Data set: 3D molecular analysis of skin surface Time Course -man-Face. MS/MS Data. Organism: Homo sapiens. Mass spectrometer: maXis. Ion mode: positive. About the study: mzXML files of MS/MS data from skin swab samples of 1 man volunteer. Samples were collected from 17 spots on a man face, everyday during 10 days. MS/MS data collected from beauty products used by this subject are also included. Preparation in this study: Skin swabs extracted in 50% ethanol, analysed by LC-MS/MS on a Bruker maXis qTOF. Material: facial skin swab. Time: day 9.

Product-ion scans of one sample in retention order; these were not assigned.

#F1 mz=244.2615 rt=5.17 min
132.092/0.184
151.106/0.203
159.137/0.221
163.144/0.337
242.068/0.196
244.263/1.000

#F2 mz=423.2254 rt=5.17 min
131.975/0.863
158.956/1.000
171.133/0.627
178.078/0.177
194.954/0.314
197.105/0.804
209.860/0.275
230.942/1.000
239.159/0.765
311.130/0.863
312.125/1.000
313.124/0.706
364.102/0.863
382.170/0.608
383.148/0.706
419.791/0.980
421.238/0.706
421.294/0.902

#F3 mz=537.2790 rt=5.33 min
138.106/0.103
162.890/0.068
199.181/0.086
209.146/0.099
227.171/0.108
235.108/0.076
292.856/0.108
311.078/0.063
311.128/1.000
311.668/0.076
312.131/0.165
313.129/0.074
330.142/0.078
333.230/0.074
391.219/0.089
411.210/0.070
519.288/0.099
523.328/0.103

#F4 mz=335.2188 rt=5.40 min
150.131/0.128
187.150/0.118
215.149/0.046
242.176/0.094
277.170/0.034
299.210/0.135
328.318/0.058
333.171/0.096
333.185/0.084
333.196/0.084
333.248/0.060
335.219/1.000

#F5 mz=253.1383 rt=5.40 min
107.085/0.470
135.126/0.444
177.163/0.256
188.831/0.222
207.227/0.573
213.128/0.376
233.119/0.385
237.181/0.470
237.206/0.350
253.141/1.000

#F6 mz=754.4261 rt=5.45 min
137.051/0.638
229.143/0.966
240.152/0.638
332.192/0.690
337.096/0.707
364.114/0.690
369.301/0.776
409.687/0.707
429.701/0.793
438.192/0.793
462.249/0.776
466.125/0.741
686.376/0.983
688.902/1.000
743.438/0.690
751.950/0.862
752.425/0.655
752.480/0.966

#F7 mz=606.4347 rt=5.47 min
124.038/0.096
183.948/0.099
269.261/0.078
281.137/0.105
311.121/0.084
340.283/1.000
341.249/0.092
341.285/0.292
351.315/0.084
377.709/0.122
510.958/0.092
511.949/0.107
535.362/0.134
540.277/0.084
563.255/0.105
581.362/0.092
603.255/0.161
603.377/0.084

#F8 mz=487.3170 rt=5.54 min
113.075/0.630
179.118/0.907
240.269/0.648
249.016/0.685
295.191/0.611
296.094/1.000
343.204/0.833
351.774/0.445
379.111/0.500
379.196/0.611
402.950/0.167
439.217/0.426
445.278/0.833
462.120/0.555
467.320/0.555
474.252/0.463
484.825/0.296
485.308/0.667

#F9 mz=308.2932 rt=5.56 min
105.068/0.392
114.924/0.200
142.937/0.808
146.101/0.256
154.855/0.416
185.062/0.312
195.093/0.320
238.074/0.248
247.909/0.488
249.145/0.272
269.229/0.352
273.277/0.376
276.285/0.296
278.284/0.320
284.021/0.280
293.337/0.184
306.263/0.184
308.294/1.000

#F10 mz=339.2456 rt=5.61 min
126.146/0.195
203.139/0.192
211.165/0.108
211.206/0.111
279.201/0.165
281.130/0.141
281.160/0.128
291.197/0.118
294.142/0.131
298.211/0.115
301.171/0.158
304.249/0.141
305.128/0.128
319.183/0.111
336.895/0.131
337.106/1.000
337.234/0.175
339.249/0.596

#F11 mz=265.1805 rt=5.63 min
92.915/1.000
119.081/0.644
119.151/0.407
149.097/0.915
165.125/0.525
167.106/0.797
186.119/0.593
204.036/0.712
208.105/0.627
221.107/0.610
229.191/0.830
232.175/0.593
238.151/0.627
249.154/0.509
249.192/0.797
258.963/0.203
263.121/0.644

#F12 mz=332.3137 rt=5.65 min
109.103/0.073
143.064/0.050
149.861/0.066
151.096/0.066
193.191/0.071
203.179/0.063
219.141/0.053
271.264/0.056
279.261/0.080
296.292/0.127
297.875/0.064
314.301/0.105
315.319/0.119
316.302/0.052
321.859/0.057
329.318/0.057
330.297/0.110
332.314/1.000

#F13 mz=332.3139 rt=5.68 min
170.969/0.137
209.105/0.125
209.146/0.125
246.141/0.143
262.250/0.140
266.288/0.104
269.271/0.131
278.231/0.125
279.271/0.143
283.749/0.140
295.085/0.122
296.299/0.128
297.294/0.131
297.318/0.110
301.009/0.152
314.300/0.478
330.247/0.104
332.318/1.000

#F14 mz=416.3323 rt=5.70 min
110.071/0.215
111.047/0.203
112.953/0.180
187.232/0.129
263.069/0.141
327.223/0.211
339.157/0.180
349.188/0.211
357.152/0.184
357.262/0.207
358.262/0.141
373.128/0.129
381.253/0.133
386.200/0.238
391.188/0.164
399.128/0.133
414.344/0.211
416.335/1.000

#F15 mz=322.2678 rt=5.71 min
109.105/0.438
121.097/0.520
127.020/0.178
142.937/1.000
143.047/0.822
147.118/0.562
247.013/0.520
256.053/0.205
263.163/0.712
263.234/0.425
301.174/0.411
310.790/0.794
320.297/0.466

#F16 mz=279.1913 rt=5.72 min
99.082/0.093
103.054/0.112
131.083/0.112
137.126/0.107
151.956/0.140
161.054/0.107
207.176/0.101
215.027/0.093
219.052/0.142
237.111/0.088
239.156/0.077
252.268/0.085
263.176/0.129
263.227/0.099
264.262/0.115
275.965/0.082
277.177/0.203
279.192/1.000

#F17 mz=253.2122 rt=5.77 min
95.086/0.341
123.080/0.385
125.098/0.252
135.117/0.311
137.100/0.341
137.135/0.496
141.128/0.267
217.192/0.326
218.199/0.304
232.800/0.289
233.195/0.341
234.187/0.230
235.193/0.585
237.212/0.230
251.133/0.355
251.163/0.259
251.210/0.407
253.213/1.000

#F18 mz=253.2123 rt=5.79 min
107.083/0.250
123.083/0.258
160.120/0.406
163.149/0.273
167.144/0.375
191.144/0.227
191.177/0.344
199.162/0.273
217.206/0.258
219.215/0.352
231.051/0.289
233.202/0.328
235.105/0.383
235.207/0.352
236.202/0.188
237.218/0.266
251.119/0.359
253.211/1.000

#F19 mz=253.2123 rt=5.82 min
83.072/0.471
93.070/0.569
95.084/0.304
111.080/0.383
112.119/0.432
119.088/0.383
123.080/1.000
135.114/0.451
136.123/0.412
154.079/0.343
156.059/0.383
191.171/0.333
209.151/0.363
217.190/0.392
234.199/0.441
235.205/0.314
237.230/0.500
251.197/0.912

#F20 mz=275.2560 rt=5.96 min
103.074/0.216
130.080/0.242
162.938/0.255
183.171/0.294
197.108/0.235
257.208/1.000
273.179/0.170
273.221/0.183

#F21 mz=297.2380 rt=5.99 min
116.073/0.194
143.000/0.182
152.111/0.127
168.111/0.095
201.161/0.179
208.142/0.131
243.209/0.155
257.243/0.099
261.210/0.175
277.183/0.083
278.221/0.179
279.228/0.163
282.273/0.119
285.758/0.103
286.071/0.111
295.135/0.187
295.222/0.139
297.239/1.000

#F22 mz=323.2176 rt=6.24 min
98.975/0.040
125.131/0.056
153.908/0.047
155.979/0.044
166.035/0.047
193.077/0.055
211.136/0.047
214.749/0.045
224.101/0.065
282.136/0.044
285.173/0.049
303.230/0.057
308.234/0.065
311.366/0.040
313.974/0.056
316.936/0.064
321.239/0.201
323.219/1.000

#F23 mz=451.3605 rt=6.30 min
117.089/0.609
143.017/0.766
177.108/1.000
227.195/0.500
239.153/0.547
257.247/0.719
283.171/0.688
284.187/1.000
331.264/0.656
344.226/0.578
349.189/0.516
364.311/0.547
371.165/0.734
381.249/0.516
385.149/0.688
408.246/0.438
430.188/0.563
449.295/0.594

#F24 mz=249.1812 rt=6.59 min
206.066/0.015
208.941/0.115
209.082/0.029
214.837/0.024
217.057/0.106
229.213/0.071
246.254/0.032
249.179/1.000

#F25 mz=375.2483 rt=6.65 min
137.058/0.070
151.150/0.111
159.082/0.059
249.110/0.028
312.192/0.076
337.217/0.076
347.780/0.013
356.321/0.094
370.974/0.083
373.085/0.035
373.255/0.085
375.250/1.000

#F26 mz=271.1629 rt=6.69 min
76.977/0.041
105.066/0.049
136.904/0.056
137.140/0.073
155.108/0.051
159.120/0.051
161.140/0.048
191.174/0.048
192.179/0.044
210.209/0.055
224.113/0.041
229.104/0.070
229.213/0.059
245.106/0.048
251.226/0.033
255.942/0.052
268.048/0.040
271.164/1.000

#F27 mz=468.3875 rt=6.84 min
104.113/0.191
129.991/0.158
177.116/0.158
234.038/0.188
253.081/0.147
257.252/0.162
269.915/0.154
283.178/0.519
301.285/0.169
315.672/0.173
431.051/0.173
431.771/0.151
448.042/0.177
451.363/1.000
451.486/0.154
452.366/0.239
465.276/0.162
468.394/0.408

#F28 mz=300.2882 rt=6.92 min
107.079/0.093
109.100/0.089
125.129/0.089
135.126/0.124
147.120/0.118
169.159/0.099
197.055/0.093
225.216/0.114
235.208/0.101
236.238/0.114
239.240/0.198
243.001/0.107
249.723/0.112
258.256/0.093
283.262/0.310
284.264/0.095
298.184/0.190
300.286/1.000

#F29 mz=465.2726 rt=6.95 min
123.080/0.071
125.154/0.063
135.052/0.066
221.110/0.069
311.195/0.072
320.689/0.069
325.269/0.060
351.250/0.191
352.255/0.111
352.260/0.093
373.259/0.060
379.239/0.065
397.289/0.068
405.227/0.081
427.204/0.130
463.295/0.075
463.392/0.071
465.273/1.000

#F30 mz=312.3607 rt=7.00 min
110.906/0.060
135.119/0.072
145.095/0.075
151.111/0.050
180.972/0.058
202.060/0.060
227.240/0.054
238.895/0.041
239.033/0.040
244.256/0.049
272.310/0.062
295.150/0.064
295.331/0.058
297.167/0.042
310.127/0.055
310.197/0.112
310.250/0.050
312.364/1.000

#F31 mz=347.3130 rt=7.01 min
91.086/0.153
149.900/0.118
151.097/1.000
186.057/0.194
199.226/0.171
221.152/0.106
235.138/0.212
285.169/0.341
286.178/0.188
287.186/0.147
293.218/0.212
301.157/0.141
305.720/0.341
307.225/0.188
309.143/0.129
309.206/0.200
327.352/0.253
345.238/0.506

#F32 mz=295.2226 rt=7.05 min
137.135/0.196
156.923/0.126
158.959/0.200
219.147/0.148
249.186/0.152
251.207/0.152
272.120/0.165
279.155/0.187
280.167/0.139
292.223/0.078
293.132/0.187
293.197/0.196
295.225/1.000

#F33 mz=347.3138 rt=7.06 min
88.975/0.423
108.090/0.423
123.120/0.387
133.086/0.306
151.099/0.369
164.033/0.243
235.101/0.198
303.195/0.523
304.211/0.549
307.291/0.432
345.241/1.000
345.708/0.198

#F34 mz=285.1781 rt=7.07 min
111.120/0.099
126.093/0.072
192.939/0.101
205.209/0.099
206.200/0.040
237.132/0.087
257.215/0.089
267.207/0.066
269.209/0.070
269.245/0.027
285.179/1.000

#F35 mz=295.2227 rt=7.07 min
104.056/0.123
109.104/0.292
111.042/0.219
119.088/0.224
135.115/0.187
137.090/0.173
159.967/0.251
171.146/0.205
190.896/0.128
201.870/0.205
223.205/0.119
226.961/0.242
251.198/0.201
257.192/0.205
257.252/0.169
293.160/0.142
295.227/1.000

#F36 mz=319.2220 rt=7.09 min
133.072/0.028
143.097/0.070
189.140/0.039
194.840/0.023
262.172/0.051
281.187/0.045
285.189/0.080
303.683/0.038
317.021/0.032
317.203/0.178
319.221/1.000

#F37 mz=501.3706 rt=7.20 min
112.045/0.109
153.001/0.139
158.959/0.093
273.182/0.202
334.161/0.087
362.925/0.123
365.260/0.071
366.396/0.104
367.199/0.194
413.155/0.096
435.160/0.139
470.739/0.120
485.988/0.137
498.357/0.082
498.591/0.145
499.257/0.087
499.362/0.221
501.377/1.000

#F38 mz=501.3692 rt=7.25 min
178.166/0.108
226.955/0.199
285.226/0.117
285.303/0.093
305.246/0.081
314.972/0.098
365.246/0.098
369.243/0.132
372.198/0.096
403.793/0.084
430.894/0.089
435.151/0.098
467.811/0.093
483.787/0.132
498.261/0.110
499.288/0.096
499.392/0.170
501.375/1.000

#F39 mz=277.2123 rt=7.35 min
146.867/0.083
151.143/0.118
157.058/0.118
172.009/0.126
251.210/0.112
252.135/0.126
261.226/0.086
275.139/0.103
277.215/1.000

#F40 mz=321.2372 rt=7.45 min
146.976/0.035
166.923/0.026
219.955/0.064
227.991/0.054
235.016/0.043
262.221/0.061
276.752/0.051
277.220/0.085
278.211/0.043
285.751/0.007
299.195/0.042
303.202/0.047
310.765/0.064
317.198/0.037
319.151/0.016
319.223/0.164
321.241/1.000

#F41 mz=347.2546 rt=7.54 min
114.888/0.211
133.084/0.168
135.087/0.224
151.099/0.401
152.101/0.185
217.077/0.129
247.151/0.129
272.169/0.022
293.115/0.177
304.270/0.250
325.220/0.142
345.175/0.103
345.201/0.203
345.257/0.112
347.257/1.000

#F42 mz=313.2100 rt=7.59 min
91.126/0.080
124.953/0.076
214.965/0.076
221.155/0.061
224.759/0.059
231.202/0.043
249.767/0.013
251.200/0.065
252.227/0.046
265.223/0.049
267.225/0.052
271.260/0.061
311.130/0.068
311.179/0.043
311.221/0.052
311.256/0.047
311.316/0.071
313.211/1.000

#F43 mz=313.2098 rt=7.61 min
109.098/0.114
129.085/0.117
135.156/0.101
147.120/0.135
149.131/0.107
157.117/0.089
164.952/0.120
175.145/0.107
177.169/0.166
219.925/0.160
222.076/0.123
231.209/0.126
249.220/0.104
250.220/0.098
253.208/0.132
296.296/0.135
311.250/0.092
313.213/1.000

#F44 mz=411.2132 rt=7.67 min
177.158/0.054
284.222/0.047
301.219/0.087
307.927/0.025
312.188/0.017
313.228/0.087
328.206/0.067
341.190/0.093
345.184/0.068
347.257/0.040
350.793/0.023
350.905/0.019
351.263/0.058
376.438/0.056
408.286/0.040
408.785/0.050
409.284/0.076
411.217/1.000

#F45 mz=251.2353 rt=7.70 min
95.088/0.338
149.131/0.270
156.064/0.041
175.873/0.459
188.120/0.257
198.085/0.257
203.957/0.426
217.157/0.243
233.225/1.000
235.166/0.176
249.123/0.257
249.183/0.257
251.232/0.196

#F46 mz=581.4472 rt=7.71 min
203.187/0.225
258.080/0.161
301.085/0.150
301.210/0.172
313.215/1.000
313.245/0.169
345.165/0.146
345.243/0.187
375.245/0.161
485.299/0.172
486.312/0.191
513.359/0.277
546.364/0.161
556.638/0.146
574.715/0.187
578.385/0.146
579.352/0.150
579.450/0.322

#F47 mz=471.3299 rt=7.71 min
133.091/0.841
251.052/0.730
309.281/0.984
337.257/0.651
338.351/0.428
343.219/0.540
359.204/0.714
377.129/0.444
405.291/0.651
406.217/0.698
407.152/0.460
407.289/0.476
427.324/1.000
443.680/0.540
468.307/0.666
468.785/0.698
469.104/0.635
469.326/0.968

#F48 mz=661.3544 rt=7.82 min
301.205/0.069
313.202/0.077
353.217/0.081
381.278/0.077
401.158/0.092
453.374/0.084
507.603/0.081
540.777/0.077
541.412/0.347
542.403/0.111
557.403/0.071
560.414/0.082
581.398/0.131
603.431/0.081
626.977/0.082
628.425/0.100
628.922/0.077
661.357/1.000

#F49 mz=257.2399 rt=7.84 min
89.061/0.559
101.061/0.525
103.078/0.593
109.104/1.000
111.076/0.712
111.109/0.593
117.087/0.780
129.123/0.576
133.095/0.864
163.136/0.678
167.144/0.712
187.171/0.830
188.997/0.610
212.123/0.712
224.950/0.746
234.848/0.475
237.224/0.796
241.025/0.678

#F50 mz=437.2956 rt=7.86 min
135.052/0.038
159.002/0.051
198.124/0.049
286.333/0.026
301.207/0.076
320.863/0.047
325.220/0.063
326.208/0.051
327.230/0.047
353.284/0.061
354.305/0.063
369.200/0.109
431.134/0.032
435.319/0.055
437.299/1.000

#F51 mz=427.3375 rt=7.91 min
135.133/0.079
226.950/0.172
231.732/0.062
275.083/0.072
302.890/0.107
311.910/0.076
324.313/0.078
362.918/0.068
375.662/0.095
389.202/0.076
402.419/0.070
408.913/0.081
409.344/0.097
422.928/0.078
424.321/0.128
425.211/0.081
425.281/0.093
427.339/1.000

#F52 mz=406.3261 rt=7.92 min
170.974/0.089
222.284/0.065
241.217/0.095
248.106/0.091
250.170/0.103
289.149/0.103
317.060/0.101
328.231/0.079
339.222/0.067
340.205/0.095
341.271/0.093
355.292/0.075
358.296/0.071
360.320/0.233
361.316/0.087
384.887/0.114
396.480/0.073
406.328/1.000

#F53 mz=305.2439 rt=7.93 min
180.953/0.163
210.010/0.153
247.173/0.184
265.256/0.199
303.143/0.163
305.245/1.000

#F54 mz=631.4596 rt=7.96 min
158.957/0.110
166.977/0.110
217.107/0.135
226.952/0.135
243.150/0.177
326.197/0.116
327.233/0.306
328.239/0.174
349.275/0.147
362.921/0.122
379.181/0.180
384.185/0.107
384.325/0.138
596.844/0.190
615.479/0.110
621.443/0.165
628.888/0.122
631.466/1.000

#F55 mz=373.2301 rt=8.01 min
133.079/0.308
151.095/0.293
215.988/0.331
259.200/0.158
277.223/0.293
288.912/0.195
309.206/0.241
309.280/0.301
315.216/0.195
317.237/0.278
333.154/0.331
337.286/0.226
349.188/0.256
355.067/0.233
361.165/0.203
370.851/0.271
371.173/0.256
373.233/1.000

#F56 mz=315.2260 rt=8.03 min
126.160/0.149
129.864/0.101
159.972/0.091
200.935/0.083
204.082/0.109
244.925/0.124
272.259/0.088
273.277/0.083
275.264/0.101
287.888/0.023
290.053/0.081
291.285/0.043
313.117/0.078
313.163/0.104
313.339/0.093
315.227/1.000

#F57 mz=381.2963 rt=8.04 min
96.868/0.141
145.947/0.167
147.937/0.181
199.027/0.159
223.252/0.260
242.917/0.207
288.706/0.137
309.258/0.132
315.145/0.225
315.224/0.749
319.225/0.154
357.930/0.150
361.180/0.154
364.280/0.176
378.289/0.093
379.219/0.216
379.324/0.211
381.298/1.000

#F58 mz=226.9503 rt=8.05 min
130.950/0.312
158.962/1.000
191.141/0.288
226.952/0.256

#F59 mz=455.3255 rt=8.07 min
185.129/0.929
215.152/0.786
231.196/0.696
233.184/1.000
244.128/0.571
249.208/0.768
316.819/0.554
319.225/0.554
339.266/0.786
355.265/0.643
367.093/0.679
372.862/0.679
386.231/0.607
413.182/0.589
413.247/0.589
424.317/0.679
440.098/0.554
453.221/0.732

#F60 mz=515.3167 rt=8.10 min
285.233/0.089
329.238/0.081
378.251/0.106
381.284/0.104
382.299/0.084
397.249/0.099
401.218/0.079
420.362/0.106
449.256/0.099
454.277/0.077
477.012/0.079
481.312/0.104
481.836/0.096
503.325/0.096
512.998/0.138
513.260/0.079
513.365/0.161
515.319/1.000

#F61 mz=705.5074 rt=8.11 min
90.978/0.398
226.956/0.359
299.181/0.336
396.219/0.391
399.246/0.562
409.290/0.398
430.917/0.805
543.293/0.484
606.025/0.367
646.862/0.367
682.413/0.359
683.026/0.414
683.420/0.445
683.746/0.867
684.428/0.414
690.752/0.398
703.991/0.414
705.516/1.000

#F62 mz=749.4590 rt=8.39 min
227.201/0.166
228.126/0.091
228.210/0.087
272.704/0.091
334.969/0.127
348.367/0.089
599.915/0.098
605.422/0.085
642.920/0.093
648.397/0.085
661.421/0.087
686.432/0.093
713.927/0.104
721.221/0.112
738.464/0.085
746.920/0.116
747.493/0.224
749.464/1.000

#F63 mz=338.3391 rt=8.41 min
93.062/0.360
111.076/0.420
153.163/0.390
156.138/0.390
223.222/0.540
223.243/0.480
232.891/0.220
233.213/0.300
254.244/0.430
255.251/0.480
269.264/0.330
299.160/0.350
303.307/0.720
319.385/0.370
321.309/0.240
322.314/0.350
323.320/0.280
338.342/1.000

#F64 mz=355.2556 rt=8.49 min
225.198/0.139
269.157/0.021
285.179/0.152
289.166/0.139
295.287/0.211
298.914/0.021
309.283/0.110
313.297/0.110
314.309/0.139
331.285/0.034
331.318/0.165
332.319/0.165
349.307/0.122
353.179/0.186
353.286/0.190
355.258/1.000

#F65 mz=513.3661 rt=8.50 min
99.042/0.318
117.087/0.503
173.157/0.271
185.134/0.324
214.153/0.318
226.964/0.265
243.167/0.391
301.215/0.377
330.250/0.278
347.276/0.437
372.256/0.344
428.312/0.384
429.251/0.278
494.505/0.285
510.345/1.000
510.851/0.894
511.349/0.324
511.843/0.324

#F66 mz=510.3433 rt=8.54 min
117.094/0.081
175.132/0.073
185.141/0.086
204.173/0.096
214.156/0.135
222.109/0.071
256.245/0.083
281.261/0.073
307.051/0.086
387.257/0.075
427.336/0.088
429.300/0.098
444.800/0.077
449.454/0.079
505.275/0.088
508.012/0.077
508.339/0.096
510.345/1.000

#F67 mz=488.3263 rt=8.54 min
204.091/0.059
205.204/0.065
216.146/0.067
217.195/0.067
226.952/0.070
236.174/0.045
285.183/0.052
351.196/0.087
351.670/0.078
375.188/0.049
389.199/0.043
439.844/0.078
477.343/0.092
482.589/0.045
485.045/0.048
485.321/0.052
485.350/0.057
488.332/1.000

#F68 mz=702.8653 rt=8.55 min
158.961/0.513
213.262/0.220
226.949/0.649
233.183/0.298
338.270/0.251
362.927/0.325
430.916/1.000
431.910/0.215
498.906/0.330
501.318/0.246
503.152/0.215
537.372/0.225
566.890/0.293
636.508/0.325
637.505/0.272
678.398/0.345
699.974/0.257
700.738/0.314

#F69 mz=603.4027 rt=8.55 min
226.949/0.137
275.942/0.185
362.937/0.161
376.291/0.146
395.016/0.259
397.254/0.132
417.897/0.181
448.333/0.141
465.370/0.156
468.208/0.161
499.195/0.219
534.479/0.146
548.381/0.156
573.862/0.195
577.730/0.166
599.913/0.181
601.446/0.351
603.405/1.000

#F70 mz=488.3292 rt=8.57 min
138.132/0.101
191.149/0.131
226.949/0.118
249.113/0.118
251.923/0.071
406.867/0.135
437.218/0.115
455.869/0.155
461.299/0.101
474.187/0.192
477.338/0.125
477.843/0.111
481.238/0.111
485.246/0.131
485.307/0.091
486.255/0.098
486.334/0.108
488.331/1.000

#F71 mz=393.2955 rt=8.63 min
106.066/0.072
149.023/0.309
165.141/0.080
167.010/0.125
167.029/0.141
179.940/0.076
240.926/0.062
244.931/0.086
261.148/0.082
279.154/0.086
295.030/0.064
301.285/0.092
305.319/0.090
329.700/0.076
350.804/0.086
391.156/0.104
391.380/0.088
393.300/1.000

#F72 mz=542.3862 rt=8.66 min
89.046/0.346
117.098/0.323
173.154/0.362
185.133/1.000
214.146/0.339
231.193/0.693
233.182/0.480
243.175/0.370
271.264/0.362
272.197/0.394
289.239/0.362
301.206/0.457
313.206/0.370
347.271/0.370
371.224/0.386
476.669/0.339
497.311/0.457
540.401/0.409

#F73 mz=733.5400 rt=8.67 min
226.952/0.105
233.171/0.058
430.900/0.060
498.893/0.060
599.185/0.065
663.377/0.086
663.717/0.061
697.580/0.064
707.429/0.073
708.864/0.066
713.157/0.059
715.668/0.075
729.509/0.064
730.004/0.058
730.192/0.061
730.375/0.069
731.437/0.064
733.543/1.000

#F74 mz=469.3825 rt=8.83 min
158.969/0.093
161.840/0.066
301.230/0.045
336.928/0.046
370.020/0.066
375.022/0.054
394.252/0.029
395.177/0.029
404.295/0.030
441.172/0.070
446.430/0.045
450.433/0.072
466.306/0.066
466.340/0.051
467.292/0.074
467.669/0.011
469.388/1.000
